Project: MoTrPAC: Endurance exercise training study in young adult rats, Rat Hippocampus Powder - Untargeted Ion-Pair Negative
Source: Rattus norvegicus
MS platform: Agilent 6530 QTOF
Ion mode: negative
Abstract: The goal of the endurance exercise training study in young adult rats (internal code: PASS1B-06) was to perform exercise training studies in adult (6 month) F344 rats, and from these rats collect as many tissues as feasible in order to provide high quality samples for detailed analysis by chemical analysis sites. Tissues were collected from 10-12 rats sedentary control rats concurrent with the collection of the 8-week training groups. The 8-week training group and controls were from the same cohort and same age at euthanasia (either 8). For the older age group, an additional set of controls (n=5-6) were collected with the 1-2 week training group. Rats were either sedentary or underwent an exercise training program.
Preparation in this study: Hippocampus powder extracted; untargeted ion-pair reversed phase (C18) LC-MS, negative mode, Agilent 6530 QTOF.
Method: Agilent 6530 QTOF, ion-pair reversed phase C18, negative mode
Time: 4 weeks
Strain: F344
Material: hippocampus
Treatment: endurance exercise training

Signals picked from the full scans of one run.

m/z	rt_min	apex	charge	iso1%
845.178	14.78	3.4e3	-	-
930.154	14.78	2.3e3	1	28
911.762	14.78	1.9e3	-	-
996.739	14.78	1.7e3	-	-
1185.076	14.78	1.4e3	-	-
590.252	14.80	4.7e3	1	34
640.249	14.80	4.5e3	1	36
637.274	14.80	2.9e3	-	-
557.282	14.80	2.6e3	-	-
967.461	14.80	1.6e3	-	-
469.029	14.80	1.5e3	-	-
571.332	14.80	1.5e3	-	-
1166.696	14.80	1.4e3	-	-
810.209	14.80	1.3e3	-	-
672.255	14.80	1.3e3	-	-
894.452	14.80	1.2e3	-	-
895.182	14.80	1.1e3	-	-
653.197	14.83	4.1e3	-	-
557.384	14.85	3.8e3	1	40
607.239	14.85	3.7e3	-	-
673.307	14.85	2.9e3	1	49
651.328	14.85	2.4e3	1	58
688.234	14.85	2.3e3	-	-
721.361	14.85	2.0e3	1	38
758.279	14.85	1.8e3	-	-
396.117	14.85	1.7e3	-	-
592.259	14.85	1.5e3	-	-
835.990	14.85	1.2e3	-	-
542.263	14.85	1.1e3	-	-
658.370	14.87	4.0e3	-	-
557.343	14.87	3.6e3	-	-
507.236	14.87	3.6e3	-	-
582.240	14.87	3.3e3	1	46
494.298	14.87	3.3e3	1	49
928.019	14.87	3.1e3	-	-
604.308	14.87	2.8e3	-	-
297.131	14.87	2.6e3	-	-
840.126	14.87	1.8e3	-	-
933.361	14.87	1.7e3	-	-
664.239	14.87	1.6e3	-	-
561.316	14.87	1.5e3	-	-
412.133	14.87	1.4e3	-	-
738.224	14.87	1.4e3	-	-
586.282	14.87	1.2e3	-	-
1083.942	14.87	1.2e3	-	-
670.184	14.88	4.3e3	1	30
775.219	14.88	3.9e3	-	-
494.261	14.88	3.4e3	-	-
552.290	14.88	3.3e3	1	38
607.280	14.88	3.3e3	-	-
826.409	14.88	3.2e3	1	54
953.422	14.88	2.7e3	1	65
489.154	14.88	2.2e3	-	-
571.811	14.88	2.2e3	-	-
1038.396	14.88	1.8e3	-	-
848.387	14.88	1.7e3	1	58
491.290	14.88	1.3e3	-	-
854.433	14.88	1.3e3	-	-
496.277	14.92	4.6e3	1	31
750.016	14.92	4.3e3	-	-
834.988	14.92	4.1e3	-	-
730.566	14.92	3.3e3	-	-
496.106	14.92	2.7e3	-	-
581.278	14.92	2.6e3	-	-
1004.932	14.92	2.5e3	-	-
130.935	14.92	2.3e3	-	-
493.302	14.92	2.3e3	-	-
843.250	14.92	1.9e3	-	-
656.782	14.92	1.7e3	-	-
328.166	14.92	1.6e3	-	-
646.274	14.92	1.6e3	-	-
467.278	14.92	1.4e3	-	-
818.435	14.92	1.4e3	-	-
471.229	14.92	1.2e3	-	-
553.966	14.92	1.1e3	-	-
401.870	14.92	1.1e3	-	-
882.551	14.92	1.1e3	-	-
577.101	14.92	1.1e3	-	-
872.386	14.93	4.3e3	1	71
957.358	14.93	3.1e3	-	-
1042.328	14.93	2.6e3	1	60
994.278	14.93	2.5e3	-	-
557.249	14.93	2.4e3	1	54
1174.876	14.93	2.3e3	-	-
435.178	14.93	1.9e3	-	-
303.211	14.93	1.7e3	-	-
977.420	14.93	1.5e3	1	76
969.159	14.93	1.3e3	-	-
1127.298	14.93	1.3e3	1	62
386.996	14.93	1.2e3	-	-
714.244	14.95	4.6e3	1	32
864.124	14.95	3.6e3	1	43
949.097	14.95	3.5e3	1	33
1049.484	14.95	2.8e3	1	69
892.450	14.95	2.7e3	1	68
1034.066	14.95	2.7e3	-	-
708.294	14.95	2.1e3	-	-
1091.530	14.95	2.1e3	1	61
1119.036	14.95	2.0e3	-	-
1071.464	14.95	1.9e3	1	63
